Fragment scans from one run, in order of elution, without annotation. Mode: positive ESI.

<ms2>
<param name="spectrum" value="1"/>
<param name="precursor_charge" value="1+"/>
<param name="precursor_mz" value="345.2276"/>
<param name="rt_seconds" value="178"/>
<mz>81.0701 95.0857 291.1960 121.1017 93.0701 86.0966 97.0650 107.0859 327.0977 275.2014</mz>
<I>999 878 817 733 720 710 702 644 602 599</I>
</ms2>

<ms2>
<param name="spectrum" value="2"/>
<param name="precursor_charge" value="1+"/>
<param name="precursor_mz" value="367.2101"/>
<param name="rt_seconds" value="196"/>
<mz>367.2096 267.1747 81.0702 107.0858 109.0652 109.1015 95.0857 331.1909 121.1016 133.1017</mz>
<I>999 193 158 156 149 148 147 132 130 127</I>
</ms2>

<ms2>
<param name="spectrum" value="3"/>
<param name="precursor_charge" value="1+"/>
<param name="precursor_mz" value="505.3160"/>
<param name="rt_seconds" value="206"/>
<mz>159.1171 86.0966 145.1017 197.1334 109.1015 95.0856 119.0860 133.1018 81.0701 261.1490</mz>
<I>999 964 962 950 877 855 802 799 789 744</I>
</ms2>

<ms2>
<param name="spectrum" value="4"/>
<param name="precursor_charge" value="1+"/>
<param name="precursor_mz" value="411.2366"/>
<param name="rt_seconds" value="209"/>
<mz>411.2358 93.0701 86.0966 81.0701 393.2256 95.0857 116.0709 133.1017 107.0858 105.0702</mz>
<I>999 347 320 304 301 282 274 229 221 216</I>
</ms2>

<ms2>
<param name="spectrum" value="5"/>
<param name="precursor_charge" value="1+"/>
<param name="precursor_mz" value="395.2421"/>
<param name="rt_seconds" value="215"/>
<mz>395.2407 377.2301 81.0702 72.0811 272.1281 70.0655 119.0860 95.0857 177.0552 79.0546</mz>
<I>999 129 127 101 99 88 84 82 79 76</I>
</ms2>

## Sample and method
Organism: Mus musculus
Instrument: Q Exactive
Preparation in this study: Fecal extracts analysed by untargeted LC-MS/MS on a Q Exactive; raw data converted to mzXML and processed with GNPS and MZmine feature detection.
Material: feces
Study: ApoE hypoxia additional mice for 3D mouse manuscript
Tags: bile acids, murine
